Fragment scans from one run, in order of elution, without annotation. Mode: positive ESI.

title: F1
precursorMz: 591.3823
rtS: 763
ms2:
  - [206.0628, 100]
  - [470.3428, 67]
  - [307.0755, 45]
  - [204.0478, 28]
  - [471.3447, 24]
  - [207.0695, 18]
  - [472.3467, 10]
  - [591.3805, 9]
  - [95.0874, 8]
  - [313.2718, 8]
  - [147.1212, 8]
  - [470.2980, 8]
  - [218.0644, 7]
  - [133.1009, 7]
  - [279.2342, 7]
  - [498.3572, 6]
  - [189.0134, 6]
  - [163.0748, 6]
  - [588.5528, 6]
  - [93.0675, 6]
  - [250.0495, 6]
  - [113.0621, 5]

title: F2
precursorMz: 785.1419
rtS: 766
ms2:
  - [184.0730, 100]
  - [785.1441, 16]
  - [185.0751, 5]
  - [524.5015, 5]
  - [783.5789, 3]
  - [125.0027, 2]
  - [193.1218, 2]
  - [782.5809, 2]
  - [314.2827, 2]
  - [506.4846, 2]
  - [211.1339, 2]
  - [185.0468, 2]
  - [241.1866, 2]
  - [524.4405, 2]
  - [313.2742, 1]
  - [119.0829, 1]
  - [229.1646, 1]
  - [273.1823, 1]
  - [357.0603, 1]
  - [456.1516, 1]
  - [525.5194, 1]
  - [183.0462, 1]

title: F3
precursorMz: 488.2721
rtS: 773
ms2:
  - [317.1785, 100]
  - [335.1894, 73]
  - [318.1852, 26]
  - [336.1989, 13]
  - [170.9956, 9]
  - [335.2525, 9]
  - [349.1620, 9]
  - [358.2028, 8]
  - [162.9957, 7]
  - [319.1888, 7]
  - [279.0381, 7]
  - [321.0417, 6]
  - [265.0760, 6]
  - [265.1776, 5]
  - [262.0142, 5]
  - [333.1783, 5]
  - [129.0534, 5]
  - [195.0187, 5]
  - [209.0778, 5]
  - [275.0421, 5]

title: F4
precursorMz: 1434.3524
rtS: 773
ms2:
  - [335.2587, 100]
  - [659.3654, 52]
  - [497.3103, 38]
  - [831.4588, 32]
  - [660.3630, 28]
  - [993.5176, 27]
  - [335.1487, 26]
  - [832.4609, 26]
  - [995.5099, 24]
  - [336.2627, 21]
  - [833.4469, 21]
  - [261.2253, 20]
  - [498.3152, 17]
  - [994.5090, 16]
  - [966.0563, 15]
  - [613.4794, 14]
  - [996.5127, 13]
  - [571.2476, 12]
  - [966.5522, 10]
  - [336.1548, 10]
  - [595.4751, 10]
  - [409.1902, 9]

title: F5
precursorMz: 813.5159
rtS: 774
ms2:
  - [813.5107, 100]
  - [184.0724, 35]
  - [519.2916, 15]
  - [535.2893, 12]
  - [520.2967, 5]
  - [185.0768, 5]
  - [317.2220, 4]
  - [810.6042, 3]
  - [336.2608, 3]
  - [411.1902, 2]
  - [127.0385, 2]
  - [261.2157, 2]
  - [221.1475, 2]
  - [810.5421, 2]
  - [536.2882, 2]
  - [133.1063, 2]
  - [173.1376, 2]
  - [537.2792, 2]

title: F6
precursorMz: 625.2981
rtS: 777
ms2:
  - [622.0291, 100]
  - [623.0328, 32]
  - [545.2549, 16]
  - [540.0054, 16]
  - [605.2756, 8]
  - [623.2853, 8]
  - [477.9889, 6]
  - [546.2585, 5]
  - [573.2505, 5]
  - [558.0187, 5]
  - [475.9936, 4]
  - [541.0110, 4]
  - [393.9705, 3]
  - [606.2827, 3]
  - [455.9875, 3]
  - [413.9772, 2]
  - [415.9731, 2]
  - [574.2527, 2]
  - [331.9523, 2]
  - [559.0201, 2]
  - [351.9593, 2]
  - [457.9827, 1]

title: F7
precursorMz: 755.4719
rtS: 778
ms2:
  - [755.4680, 100]
  - [184.0737, 32]
  - [491.2580, 18]
  - [505.2760, 18]
  - [423.3050, 8]
  - [492.2602, 5]
  - [237.1060, 4]
  - [424.3060, 3]
  - [753.5510, 3]
  - [215.1703, 3]
  - [307.2252, 3]
  - [752.4832, 3]
  - [469.2679, 2]
  - [121.0979, 2]
  - [357.2740, 2]
  - [593.4122, 2]
  - [207.0989, 2]
  - [506.2801, 2]
  - [257.1492, 2]
  - [221.1611, 2]
  - [115.0778, 2]
  - [571.4234, 2]

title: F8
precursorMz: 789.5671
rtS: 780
ms2:
  - [789.5661, 100]
  - [184.0726, 17]
  - [335.2583, 8]
  - [397.2695, 6]
  - [277.2172, 4]
  - [787.5283, 4]
  - [415.2834, 3]
  - [771.5602, 3]
  - [161.1323, 2]
  - [259.2048, 2]
  - [787.6082, 2]
  - [772.5496, 2]
  - [124.9999, 2]
  - [185.0812, 2]
  - [183.0392, 2]
  - [611.4591, 2]
  - [313.2840, 2]
  - [411.1898, 2]
  - [416.2839, 2]
  - [612.4882, 2]
  - [537.3110, 2]
  - [221.1507, 2]

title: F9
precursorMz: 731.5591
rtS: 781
ms2:
  - [184.0735, 100]
  - [357.2804, 78]
  - [358.2796, 17]
  - [729.5146, 12]
  - [262.1833, 9]
  - [209.0807, 9]
  - [307.2276, 7]
  - [195.1351, 7]
  - [209.1579, 6]
  - [261.1790, 6]
  - [359.2877, 6]
  - [243.1680, 6]
  - [275.2017, 6]
  - [193.1526, 6]
  - [339.2581, 6]
  - [195.0920, 6]
  - [149.1339, 5]
  - [573.4308, 5]
  - [561.4308, 5]
  - [181.1230, 5]
  - [239.0986, 5]
  - [201.1661, 5]

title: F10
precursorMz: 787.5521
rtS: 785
ms2:
  - [787.5492, 100]
  - [184.0728, 51]
  - [395.2539, 13]
  - [396.2624, 4]
  - [337.2737, 3]
  - [185.0808, 3]
  - [253.0991, 3]
  - [397.2750, 2]
  - [219.1779, 2]
  - [186.0718, 2]
  - [286.0622, 2]
  - [275.2003, 2]

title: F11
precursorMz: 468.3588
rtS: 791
ms2:
  - [468.3569, 100]
  - [186.0636, 17]
  - [160.0748, 15]
  - [305.2783, 13]
  - [165.0875, 5]
  - [306.2800, 5]
  - [205.0815, 4]
  - [187.0733, 3]

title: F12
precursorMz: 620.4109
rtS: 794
ms2:
  - [540.0060, 100]
  - [477.9894, 36]
  - [558.0176, 31]
  - [475.9940, 23]
  - [393.9696, 18]
  - [455.9872, 17]
  - [415.9722, 14]
  - [413.9770, 13]
  - [331.9534, 9]
  - [541.0101, 9]
  - [289.9433, 7]
  - [620.4119, 6]
  - [351.9597, 6]
  - [353.9563, 5]
  - [478.9810, 5]
  - [457.9821, 5]
  - [290.9296, 4]
  - [373.9667, 4]
  - [125.9914, 4]
  - [395.9650, 3]
  - [391.9695, 3]
  - [329.9579, 3]

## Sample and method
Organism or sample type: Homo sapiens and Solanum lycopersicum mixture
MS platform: maXis
Serum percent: 0
Material: mixture of human serum (NIST SRM 1950), human fecal extracts and tomato seedling extract
Extract: 70/30 methanol/water, SPE Oasis HLB
Title: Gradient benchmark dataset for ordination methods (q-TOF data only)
